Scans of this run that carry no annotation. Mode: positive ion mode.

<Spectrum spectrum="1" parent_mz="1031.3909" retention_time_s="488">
<productMz>127.044 144.079 144.920 176.031 180.009 208.095 209.094 211.097 240.124 241.129 302.949 319.065 412.459 512.729 792.267 824.696 935.096 1031.383</productMz>
<relInt>11 19 12 11 13 89 21 22 100 11 11 11 11 11 24 12 11 14</relInt>
</Spectrum>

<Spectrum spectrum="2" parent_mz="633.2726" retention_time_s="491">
<productMz>144.082 187.034 230.079 231.080 240.116 262.108 294.130 352.152 362.133 381.180 551.215 569.227 570.226 583.238 601.251 602.248 603.243 633.275</productMz>
<relInt>15 15 70 17 16 16 20 19 16 19 27 100 42 18 85 44 19 67</relInt>
</Spectrum>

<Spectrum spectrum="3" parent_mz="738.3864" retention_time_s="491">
<productMz>164.069 178.084 196.097 197.097 240.127 294.100 310.164 311.167 312.123 337.140 338.146 738.384</productMz>
<relInt>6 6 17 5 5 13 100 26 11 9 5 4</relInt>
</Spectrum>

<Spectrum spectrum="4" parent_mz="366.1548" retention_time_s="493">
<productMz>127.054 143.072 144.082 145.084 170.091 182.097 255.112 261.102 279.113 280.115 289.096 303.114 314.131 315.129 345.128 360.106</productMz>
<relInt>4 6 100 12 5 5 7 5 36 6 6 9 5 6 6 6</relInt>
</Spectrum>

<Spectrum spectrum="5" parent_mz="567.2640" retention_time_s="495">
<productMz>129.076 138.055 146.054 156.085 168.084 188.066 195.096 208.098 209.097 211.097 240.124 241.123 305.131 307.134 312.124 346.152 360.185 370.119</productMz>
<relInt>15 12 15 11 11 11 12 100 14 24 25 15 12 11 20 11 12 12</relInt>
</Spectrum>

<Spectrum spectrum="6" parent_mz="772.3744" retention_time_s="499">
<productMz>107.052 130.068 140.075 141.973 180.169 184.077 188.071 196.096 272.149 287.206 312.114 344.149 345.151 346.152 372.176 372.831 568.705 716.792</productMz>
<relInt>7 7 7 7 7 8 6 15 6 6 6 100 25 6 7 7 7 6</relInt>
</Spectrum>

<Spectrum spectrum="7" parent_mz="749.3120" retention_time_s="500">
<productMz>146.061 188.071 208.098 221.108 253.106 279.112 281.126 282.133 297.121 334.132 352.140 365.148 383.161 451.182 452.193 469.196 470.200 749.314</productMz>
<relInt>14 19 16 14 13 12 94 21 19 14 13 41 14 30 14 100 33 50</relInt>
</Spectrum>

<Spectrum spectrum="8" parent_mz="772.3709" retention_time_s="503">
<productMz>131.052 152.104 164.793 179.077 196.093 197.102 208.093 232.293 240.128 281.147 291.112 296.132 342.828 344.150 345.150 372.182 376.881 391.719</productMz>
<relInt>10 5 6 6 20 8 7 5 12 6 6 6 7 100 27 7 5 6</relInt>
</Spectrum>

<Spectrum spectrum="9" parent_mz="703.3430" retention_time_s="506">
<productMz>144.081 144.855 145.090 164.072 171.091 213.003 255.076 278.137 279.144 280.151 307.143 310.166 335.195 381.185 413.142 421.125 490.212 701.325</productMz>
<relInt>90 9 11 35 12 10 10 100 16 15 47 18 15 16 9 10 10 16</relInt>
</Spectrum>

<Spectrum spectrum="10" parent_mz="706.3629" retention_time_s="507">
<productMz>144.080 145.081 164.071 166.086 196.100 208.094 223.118 236.165 278.045 278.138 279.140 280.153 291.216 292.155 307.154 309.156 310.164 311.169</productMz>
<relInt>13 9 21 7 14 6 9 12 6 100 16 7 8 21 9 7 9 6</relInt>
</Spectrum>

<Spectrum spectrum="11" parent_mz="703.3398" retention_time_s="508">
<productMz>144.080 164.075 171.092 177.078 178.087 236.097 236.163 249.138 251.152 254.140 278.138 279.142 280.153 291.212 310.168 335.197 701.318 703.349</productMz>
<relInt>22 12 13 13 14 12 19 12 13 12 100 24 17 16 17 24 22 12</relInt>
</Spectrum>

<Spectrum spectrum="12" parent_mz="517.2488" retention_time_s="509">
<productMz>156.076 169.087 170.095 200.139 221.109 256.120 267.109 268.114 279.110 281.125 282.126 323.173 324.171 326.179 337.190 355.199 356.205 429.148</productMz>
<relInt>16 18 34 15 18 18 100 29 23 23 16 60 25 16 20 52 16 17</relInt>
</Spectrum>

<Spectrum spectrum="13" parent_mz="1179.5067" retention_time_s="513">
<productMz>187.035 230.080 231.082 262.106 263.101 274.334 477.243 499.183 500.186 551.247 569.225 570.229 583.244 596.826 601.252 602.257 603.257 975.107</productMz>
<relInt>5 18 6 16 7 5 6 6 8 6 25 13 7 6 100 27 26 6</relInt>
</Spectrum>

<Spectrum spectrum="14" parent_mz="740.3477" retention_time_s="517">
<productMz>103.057 131.048 137.938 165.072 166.088 196.095 197.112 280.156 310.166 311.168 312.123 312.171 313.127 314.129 326.144 344.151 369.182 426.074</productMz>
<relInt>7 9 6 9 7 12 6 10 100 24 34 9 10 7 14 16 9 7</relInt>
</Spectrum>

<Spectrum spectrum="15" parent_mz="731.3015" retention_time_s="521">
<productMz>144.080 261.103 279.113 281.126 282.131 297.126 307.147 307.183 315.117 365.149 366.157 370.207 412.887 421.215 451.187 452.186 673.328 731.299</productMz>
<relInt>14 9 15 34 7 9 7 5 6 11 7 5 5 5 100 26 5 24</relInt>
</Spectrum>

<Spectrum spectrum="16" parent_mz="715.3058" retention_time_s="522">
<productMz>144.082 156.082 165.806 209.108 210.110 248.103 249.136 281.131 289.136 335.173 349.153 350.156 351.166 436.197 437.113 587.262 588.267 613.288</productMz>
<relInt>12 9 10 45 19 10 13 13 16 13 100 25 13 10 10 41 30 17</relInt>
</Spectrum>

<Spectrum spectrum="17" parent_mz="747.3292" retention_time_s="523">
<productMz>142.040 144.080 146.060 147.063 166.088 178.083 188.071 203.897 221.128 307.147 353.152 363.169 364.195 365.142 381.178 421.210 745.313 747.331</productMz>
<relInt>9 26 13 11 17 14 100 10 22 10 23 11 10 12 16 36 14 12</relInt>
</Spectrum>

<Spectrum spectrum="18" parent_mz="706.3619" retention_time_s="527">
<productMz>144.081 164.072 178.087 254.119 278.139 279.141 291.203 292.152 293.158 312.121 314.137 325.191 326.140 335.195 336.202 369.184 377.116 391.131</productMz>
<relInt>39 14 39 24 100 35 15 77 17 36 21 23 53 42 15 23 22 18</relInt>
</Spectrum>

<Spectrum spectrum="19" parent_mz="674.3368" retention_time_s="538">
<productMz>144.082 164.071 166.088 178.084 278.139 279.140 280.151 292.152 307.153 335.198 336.198 381.171</productMz>
<relInt>6 30 4 4 100 18 12 17 4 7 5 5</relInt>
</Spectrum>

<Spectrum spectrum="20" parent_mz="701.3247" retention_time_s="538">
<productMz>144.080 165.064 171.092 208.105 221.133 249.141 251.112 251.156 252.157 263.154 281.126 305.128 307.134 308.144 309.154 364.200 445.191 452.218</productMz>
<relInt>100 13 24 13 27 23 15 22 14 21 22 18 22 15 22 17 15 12</relInt>
</Spectrum>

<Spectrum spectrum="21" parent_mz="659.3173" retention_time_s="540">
<productMz>115.059 144.081 144.133 145.082 154.084 178.086 233.122 258.921 272.153 279.148 293.132 307.144 307.186 308.153 319.076 414.186 431.833 484.226</productMz>
<relInt>10 100 12 16 28 14 10 10 11 10 12 34 13 28 10 20 10 21</relInt>
</Spectrum>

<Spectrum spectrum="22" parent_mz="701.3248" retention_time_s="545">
<productMz>144.081 145.084 148.905 164.070 171.094 218.102 251.153 263.159 264.155 277.172 279.106 281.128 282.128 307.140 349.166 363.954 414.172 701.331</productMz>
<relInt>59 16 12 15 19 14 32 24 19 19 17 19 11 20 12 11 21 100</relInt>
</Spectrum>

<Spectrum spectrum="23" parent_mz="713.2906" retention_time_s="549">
<productMz>281.130 290.101 303.110 349.155 433.176 434.179 435.181 713.294</productMz>
<relInt>5 4 5 4 100 32 8 14</relInt>
</Spectrum>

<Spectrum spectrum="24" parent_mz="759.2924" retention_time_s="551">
<productMz>171.055 237.114 279.113 281.128 282.131 293.131 301.216 320.774 322.904 329.245 330.152 333.125 393.139 470.135 479.177 480.185 480.885 481.177</productMz>
<relInt>8 7 9 47 19 7 8 7 7 7 8 8 11 8 100 26 8 10</relInt>
</Spectrum>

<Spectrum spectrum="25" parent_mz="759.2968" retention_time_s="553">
<productMz>166.058 205.078 208.085 270.117 279.121 281.130 282.134 283.147 308.115 346.075 347.131 361.118 386.447 393.148 394.146 479.019 479.182 480.187</productMz>
<relInt>5 6 5 6 8 63 13 6 7 6 8 8 5 9 11 6 100 32</relInt>
</Spectrum>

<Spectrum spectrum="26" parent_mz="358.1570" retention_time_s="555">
<productMz>143.069 144.081 145.083 146.094 155.067 158.098 169.076 221.107 230.105 234.105 237.102 270.117 279.105 294.142 317.132 343.109 349.156 350.159</productMz>
<relInt>7 100 16 7 6 9 7 13 6 7 13 6 10 8 7 13 24 11</relInt>
</Spectrum>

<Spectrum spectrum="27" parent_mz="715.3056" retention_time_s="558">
<productMz>263.116 281.130 282.133 303.107 337.153 347.140 349.158 365.155 405.184 433.177 434.173 435.191 436.201 437.202 485.228 683.293 713.295 713.310</productMz>
<relInt>12 57 16 13 14 19 14 14 12 100 24 75 22 15 12 13 23 16</relInt>
</Spectrum>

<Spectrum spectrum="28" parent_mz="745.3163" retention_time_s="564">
<productMz>261.098 263.116 265.088 281.128 287.119 288.123 351.169 363.134 376.168 395.158 435.194 436.202 457.199 458.208 463.187 559.237 743.306 745.325</productMz>
<relInt>13 17 13 24 100 13 12 12 13 31 33 12 34 22 30 15 12 31</relInt>
</Spectrum>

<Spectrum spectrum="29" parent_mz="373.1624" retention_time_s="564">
<productMz>142.061 143.072 143.999 144.080 155.059 169.082 228.926 253.106 265.097 272.120 281.128 287.128 305.090 305.146 315.132 336.110 344.149 356.148</productMz>
<relInt>9 15 10 100 14 10 11 9 9 9 9 10 14 10 11 13 9 20</relInt>
</Spectrum>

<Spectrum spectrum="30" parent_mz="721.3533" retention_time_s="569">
<productMz>106.924 144.080 156.816 221.125 222.127 277.140 281.134 281.784 282.129 309.155 323.378 363.180 364.205 365.216 442.762 493.700 542.793 571.437</productMz>
<relInt>10 100 11 17 15 12 10 12 11 18 10 11 18 11 12 10 10 12</relInt>
</Spectrum>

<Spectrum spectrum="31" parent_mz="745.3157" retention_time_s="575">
<productMz>144.082 221.114 223.123 246.116 258.896 281.131 290.109 361.171 376.184 433.175 434.183 463.187 464.194 573.233 599.849 711.303 743.237 743.307</productMz>
<relInt>24 15 14 13 14 62 18 18 15 18 26 100 40 16 13 15 17 73</relInt>
</Spectrum>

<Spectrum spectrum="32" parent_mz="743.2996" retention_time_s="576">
<productMz>249.105 251.118 281.125 282.119 291.104 331.102 345.117 346.126 361.155 376.170 431.163 432.164 461.171 463.185 464.192 466.198 712.289 743.308</productMz>
<relInt>15 13 30 12 16 10 10 10 17 10 11 10 12 76 16 10 11 100</relInt>
</Spectrum>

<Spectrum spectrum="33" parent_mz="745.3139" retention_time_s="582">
<productMz>249.142 261.103 267.108 281.129 282.134 287.112 309.081 376.163 395.159 419.190 421.212 465.201 466.202 467.194 641.333 669.312 701.332 745.312</productMz>
<relInt>10 10 17 91 12 15 14 14 20 23 11 100 36 11 14 18 13 48</relInt>
</Spectrum>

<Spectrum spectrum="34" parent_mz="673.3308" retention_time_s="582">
<productMz>128.992 144.082 158.967 170.096 171.084 221.104 251.119 256.117 281.129 282.130 297.154 347.079 347.176 348.176 349.184 641.310 642.308 673.337</productMz>
<relInt>10 16 9 14 12 14 27 10 100 34 9 10 21 18 10 30 21 16</relInt>
</Spectrum>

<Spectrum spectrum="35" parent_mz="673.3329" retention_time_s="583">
<productMz>115.016 144.076 170.096 178.086 216.099 221.107 223.077 250.137 251.117 281.127 282.130 283.142 347.175 381.174 393.233 641.310 643.330 673.332</productMz>
<relInt>10 24 30 10 13 18 9 12 13 100 32 10 23 12 11 28 11 25</relInt>
</Spectrum>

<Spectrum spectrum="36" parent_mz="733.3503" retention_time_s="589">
<productMz>143.102 144.081 145.086 178.083 221.126 265.094 267.144 281.127 282.135 307.149 335.175 339.173 349.185 364.198 421.207 512.152 701.329 704.336</productMz>
<relInt>10 50 23 14 14 9 12 100 25 9 12 22 10 55 23 9 10 10</relInt>
</Spectrum>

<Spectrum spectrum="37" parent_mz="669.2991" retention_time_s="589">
<productMz>195.786 234.126 279.114 280.112 281.127 315.154 316.149 331.144 345.159 345.323 346.166 347.164 357.158 359.169 360.181 389.185 390.188 593.286</productMz>
<relInt>7 6 51 10 27 11 8 11 100 7 26 12 11 8 9 33 13 8</relInt>
</Spectrum>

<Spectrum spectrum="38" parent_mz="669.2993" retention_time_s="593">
<productMz>170.096 191.075 245.739 252.126 279.110 281.125 287.113 289.179 299.149 329.128 343.126 345.160 346.163 389.185 390.191 423.215 539.760 540.038</productMz>
<relInt>10 9 10 9 40 34 11 10 9 9 9 100 32 40 30 10 11 10</relInt>
</Spectrum>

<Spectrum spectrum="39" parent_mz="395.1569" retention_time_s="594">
<productMz>130.061 139.037 154.063 164.119 167.074 168.081 169.086 170.057 176.071 180.082 181.085 183.091 204.076 208.072 214.087 236.069 241.096 395.162</productMz>
<relInt>22 15 50 12 23 100 26 14 15 47 14 14 17 14 59 53 32 26</relInt>
</Spectrum>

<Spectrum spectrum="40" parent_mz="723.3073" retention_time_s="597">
<productMz>139.044 212.269 225.781 279.113 281.125 301.096 302.095 364.205 373.154 374.154 375.158 427.917 532.645</productMz>
<relInt>4 4 5 11 6 31 5 5 100 35 7 4 4</relInt>
</Spectrum>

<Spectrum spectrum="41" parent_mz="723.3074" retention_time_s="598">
<productMz>142.066 158.202 185.926 218.961 240.099 279.115 281.126 289.010 301.091 302.104 303.107 341.132 360.874 372.263 373.153 374.158 375.155 473.762</productMz>
<relInt>6 6 6 7 6 9 12 6 27 8 6 10 6 6 100 31 8 6</relInt>
</Spectrum>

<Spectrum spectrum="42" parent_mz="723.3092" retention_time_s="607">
<productMz>144.088 204.844 279.115 280.115 281.127 282.130 301.095 302.100 303.103 329.137 341.129 373.152 374.154 375.060 375.156 379.196 451.292 480.771</productMz>
<relInt>6 6 40 13 18 9 78 14 14 6 13 100 25 5 9 6 6 6</relInt>
</Spectrum>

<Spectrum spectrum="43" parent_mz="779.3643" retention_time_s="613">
<productMz>170.093 216.925 222.079 247.739 266.950 272.182 281.180 301.140 303.112 309.158 376.169 377.156 400.820 400.959 401.185 402.184 403.179 543.721</productMz>
<relInt>8 9 10 8 8 10 10 9 11 8 12 9 11 8 100 29 11 8</relInt>
</Spectrum>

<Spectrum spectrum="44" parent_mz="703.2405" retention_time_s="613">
<productMz>97.086 115.052 144.081 145.087 163.124 171.100 174.069 257.290 281.121 281.173 290.138 307.145 332.172 364.185 377.179 381.175 382.162 387.124</productMz>
<relInt>13 12 100 23 16 13 16 13 18 14 14 13 18 28 26 20 14 14</relInt>
</Spectrum>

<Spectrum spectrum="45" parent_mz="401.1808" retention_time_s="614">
<productMz>119.867 129.073 155.078 160.915 162.005 164.071 170.098 171.102 178.065 214.950 220.850 232.095 282.142 290.111 309.158 331.122 332.347 401.183</productMz>
<relInt>9 8 9 8 8 8 34 22 8 8 9 9 8 8 9 13 9 100</relInt>
</Spectrum>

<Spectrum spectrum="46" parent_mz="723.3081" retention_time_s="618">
<productMz>167.204 196.126 277.084 281.129 282.133 303.111 304.111 305.120 373.152 374.154 375.153 507.523</productMz>
<relInt>4 4 4 73 25 60 18 5 100 36 6 5</relInt>
</Spectrum>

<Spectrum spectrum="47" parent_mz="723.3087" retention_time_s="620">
<productMz>281.129 282.132 283.135 303.111 304.116 321.119 373.153 374.155 375.160</productMz>
<relInt>90 14 4 51 12 8 100 21 6</relInt>
</Spectrum>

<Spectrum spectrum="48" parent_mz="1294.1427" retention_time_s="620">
<productMz>128.952 281.127 303.111 304.114 304.156 317.138 349.341 363.746 373.154 374.156 375.146 375.175 451.521 481.789 598.845 770.120 830.915 948.651</productMz>
<relInt>7 29 26 12 7 8 7 7 100 35 17 8 8 8 8 8 8 8</relInt>
</Spectrum>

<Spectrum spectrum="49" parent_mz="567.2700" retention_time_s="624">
<productMz>134.099 144.083 158.964 197.105 221.106 255.149 343.053 347.178 348.172 365.162 392.157 401.099 435.164 475.557 508.263 535.238 565.662 567.275</productMz>
<relInt>11 17 13 10 35 13 12 27 18 12 10 12 12 11 15 14 15 100</relInt>
</Spectrum>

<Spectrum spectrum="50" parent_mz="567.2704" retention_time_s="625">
<productMz>144.082 145.088 204.101 221.108 222.112 234.115 305.127 313.124 315.147 337.168 345.164 346.160 347.174 348.179 465.207 535.247 536.253 567.274</productMz>
<relInt>10 5 4 37 7 5 4 4 5 4 4 5 12 6 4 6 9 100</relInt>
</Spectrum>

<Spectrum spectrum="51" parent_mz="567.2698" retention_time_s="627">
<productMz>144.085 145.085 204.098 217.189 221.109 222.108 223.106 228.102 234.110 261.135 271.136 281.130 345.157 347.175 383.179 467.222 507.231 567.275</productMz>
<relInt>9 6 9 5 32 8 5 5 5 11 6 7 7 15 7 5 6 100</relInt>
</Spectrum>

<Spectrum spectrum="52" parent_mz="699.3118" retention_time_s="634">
<productMz>221.108 265.130 281.127 282.134 349.154 350.159 351.159 419.197 420.199 421.200 699.320</productMz>
<relInt>4 12 56 13 5 4 6 100 33 8 7</relInt>
</Spectrum>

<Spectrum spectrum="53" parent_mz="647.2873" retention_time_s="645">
<productMz>154.085 158.097 222.111 223.111 244.093 333.115 387.214 403.163 417.178 418.184 481.175 482.184 513.197 514.206 583.233 615.263 616.265 647.292</productMz>
<relInt>14 10 46 13 17 10 12 16 100 24 12 14 24 17 12 59 28 67</relInt>
</Spectrum>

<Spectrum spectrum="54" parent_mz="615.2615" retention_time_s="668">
<productMz>154.087 222.112 230.082 232.103 244.093 325.150 354.175 363.167 401.183 402.184 417.178 418.178 481.172 482.181 513.200 545.211 583.240 615.270</productMz>
<relInt>17 13 6 5 20 7 6 5 18 9 38 11 10 5 5 6 10 100</relInt>
</Spectrum>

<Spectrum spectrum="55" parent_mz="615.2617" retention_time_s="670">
<productMz>139.039 143.071 154.085 222.113 231.090 244.093 251.153 401.185 402.176 403.165 417.176 418.180 481.171 513.197 514.198 583.255 584.239 615.267</productMz>
<relInt>7 7 18 18 5 12 5 32 7 11 40 19 10 15 6 13 6 100</relInt>
</Spectrum>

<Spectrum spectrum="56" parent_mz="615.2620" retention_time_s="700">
<productMz>154.088 220.235 222.106 245.084 331.148 335.195 352.158 363.195 401.184 401.809 402.186 403.161 417.176 513.198 514.194 583.238 584.232 615.266</productMz>
<relInt>19 11 14 12 13 10 16 11 25 10 13 21 20 14 14 23 12 100</relInt>
</Spectrum>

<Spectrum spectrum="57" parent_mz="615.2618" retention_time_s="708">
<productMz>170.095 222.114 230.076 232.096 401.186 402.185 403.165 404.168 481.178 482.181 513.201 514.205 523.239 545.220 583.242 584.238 585.250 615.266</productMz>
<relInt>4 6 3 3 31 8 11 3 8 6 11 10 3 5 9 3 3 100</relInt>
</Spectrum>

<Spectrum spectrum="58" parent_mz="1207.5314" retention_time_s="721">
<productMz>132.919 274.070 292.962 375.126 381.813 407.474 452.239 491.223 508.950 545.205 545.255 615.267 616.184 616.268 617.265 739.191 876.845 885.293</productMz>
<relInt>8 8 10 9 7 8 7 8 7 7 8 100 7 53 16 9 8 8</relInt>
</Spectrum>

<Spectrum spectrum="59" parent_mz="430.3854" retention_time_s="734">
<productMz>121.994 156.993 158.967 172.947 221.083 226.227 226.943 237.052 242.904 274.749 287.169 297.994 300.863 311.221 311.293 312.291 359.249 369.136</productMz>
<relInt>7 4 5 5 5 5 9 5 5 7 5 5 7 5 100 24 5 6</relInt>
</Spectrum>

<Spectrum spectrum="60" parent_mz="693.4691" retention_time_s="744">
<productMz>112.051 144.082 202.195 203.153 243.090 248.859 252.872 259.132 288.919 329.195 329.841 387.257 578.821 591.537 593.809 664.522 691.763 693.472</productMz>
<relInt>5 7 5 6 6 5 5 5 5 6 5 6 5 5 5 5 6 100</relInt>
</Spectrum>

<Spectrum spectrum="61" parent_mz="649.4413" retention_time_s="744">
<productMz>200.946 218.078 226.955 238.910 240.951 245.205 262.885 281.127 288.914 318.113 323.227 360.711 371.159 408.905 481.266 592.922 647.349 649.447</productMz>
<relInt>8 7 7 8 8 7 7 7 8 7 7 7 8 8 10 7 9 100</relInt>
</Spectrum>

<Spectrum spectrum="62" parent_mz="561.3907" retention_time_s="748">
<productMz>158.965 181.082 184.891 224.211 248.209 248.881 272.231 288.932 356.915 385.247 429.231 455.793 470.372 502.027 521.386 539.977 558.607 561.398</productMz>
<relInt>8 8 6 6 6 6 7 7 7 8 6 8 6 8 7 10 7 100</relInt>
</Spectrum>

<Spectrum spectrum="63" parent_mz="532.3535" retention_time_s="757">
<productMz>123.123 129.987 143.970 157.120 177.111 200.952 280.117 299.333 311.257 318.249 330.251 380.407 383.164 458.466 474.092 474.916 510.334 511.189</productMz>
<relInt>100 79 86 80 70 66 66 95 70 95 79 86 77 70 70 73 70 70</relInt>
</Spectrum>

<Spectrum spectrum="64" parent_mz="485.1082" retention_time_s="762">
<productMz>105.070 125.105 153.043 227.051 235.083 241.257 251.197 299.074 437.276 437.951 440.203 460.847 462.566 463.255 473.269 480.414 481.265 485.110</productMz>
<relInt>18 24 25 25 15 20 19 24 21 34 18 26 16 21 19 17 17 100</relInt>
</Spectrum>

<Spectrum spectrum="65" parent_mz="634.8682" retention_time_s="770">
<productMz>158.961 162.898 226.953 254.870 303.278 321.887 362.918 362.930 363.863 430.908 477.343 501.344 502.332 565.123 587.328 595.275 633.151 633.364</productMz>
<relInt>66 14 100 14 18 18 30 30 14 24 14 20 15 20 17 16 21 15</relInt>
</Spectrum>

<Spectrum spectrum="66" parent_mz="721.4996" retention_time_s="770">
<productMz>158.965 159.967 226.952 242.954 321.859 344.980 368.433 372.167 381.315 395.249 455.318 492.786 541.908 595.338 637.970 639.067 660.471 721.504</productMz>
<relInt>7 9 15 8 8 7 10 10 7 8 8 8 11 7 8 8 9 100</relInt>
</Spectrum>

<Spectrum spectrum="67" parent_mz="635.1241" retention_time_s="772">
<productMz>104.872 158.963 226.954 227.054 260.987 283.896 337.024 393.073 435.492 502.071 525.182 578.290 581.244 599.858 633.057 633.162 633.453 635.133</productMz>
<relInt>7 17 38 7 6 6 7 11 7 5 7 5 11 6 7 7 100 26</relInt>
</Spectrum>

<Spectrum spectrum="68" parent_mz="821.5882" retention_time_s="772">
<productMz>129.991 149.143 158.969 181.081 193.022 200.943 226.947 270.955 280.916 353.265 397.178 404.922 416.965 439.138 600.077 659.284 768.258 821.592</productMz>
<relInt>10 13 14 11 10 10 17 11 10 13 9 11 9 11 10 10 10 100</relInt>
</Spectrum>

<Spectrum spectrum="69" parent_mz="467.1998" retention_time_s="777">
<productMz>101.057 110.944 116.056 129.110 131.071 149.031 149.129 160.983 161.016 198.965 213.898 216.966 224.951 242.952 311.090 313.092 355.080 357.076</productMz>
<relInt>9 10 10 11 11 11 10 10 10 100 9 10 20 33 60 10 54 11</relInt>
</Spectrum>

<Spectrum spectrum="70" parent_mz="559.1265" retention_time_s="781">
<productMz>120.144 141.043 237.193 278.702 281.293 299.350 301.060 302.942 320.859 328.091 372.236 407.739 427.196 447.856 502.080 504.317 508.563 559.130</productMz>
<relInt>5 4 3 3 3 3 3 3 3 3 3 3 4 5 3 3 3 100</relInt>
</Spectrum>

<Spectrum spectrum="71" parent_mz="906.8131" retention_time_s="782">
<productMz>129.983 139.880 158.965 174.937 175.955 226.952 227.956 294.942 296.111 301.216 305.079 329.252 355.082 362.929 430.915 431.916 439.166 467.191</productMz>
<relInt>10 10 30 14 9 100 11 18 10 12 10 14 12 27 40 10 10 10</relInt>
</Spectrum>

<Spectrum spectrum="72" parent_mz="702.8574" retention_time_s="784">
<productMz>118.919 140.005 143.088 158.963 184.991 193.052 226.950 237.059 242.920 294.937 323.199 362.931 669.493 672.423 677.945 685.699 699.964 701.318</productMz>
<relInt>13 10 8 59 11 10 100 8 10 22 9 11 8 9 9 8 10 11</relInt>
</Spectrum>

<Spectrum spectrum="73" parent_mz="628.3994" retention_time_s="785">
<productMz>102.066 168.865 200.955 218.929 219.052 226.951 265.961 283.263 285.004 355.228 355.652 357.867 362.922 383.054 387.273 596.295 625.494 626.459</productMz>
<relInt>72 64 54 48 51 64 52 56 51 58 48 48 55 58 55 49 59 100</relInt>
</Spectrum>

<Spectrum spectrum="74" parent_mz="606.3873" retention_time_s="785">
<productMz>133.091 134.994 171.967 197.970 199.038 200.958 216.972 226.950 253.924 282.276 302.225 366.099 438.292 447.330 479.982 603.438 604.446 606.395</productMz>
<relInt>8 9 7 9 7 7 8 15 9 8 8 8 10 8 7 25 33 100</relInt>
</Spectrum>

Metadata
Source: Psychotria acuminata
Mass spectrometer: impact
Preparation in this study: Plant extracts analysed at 10x, 20x or 100x dilution by LC-MS/MS on a Bruker impact QTOF.
Dose: 100x dilution
Material: plant extract
Project: Psychotria Plant Extracts
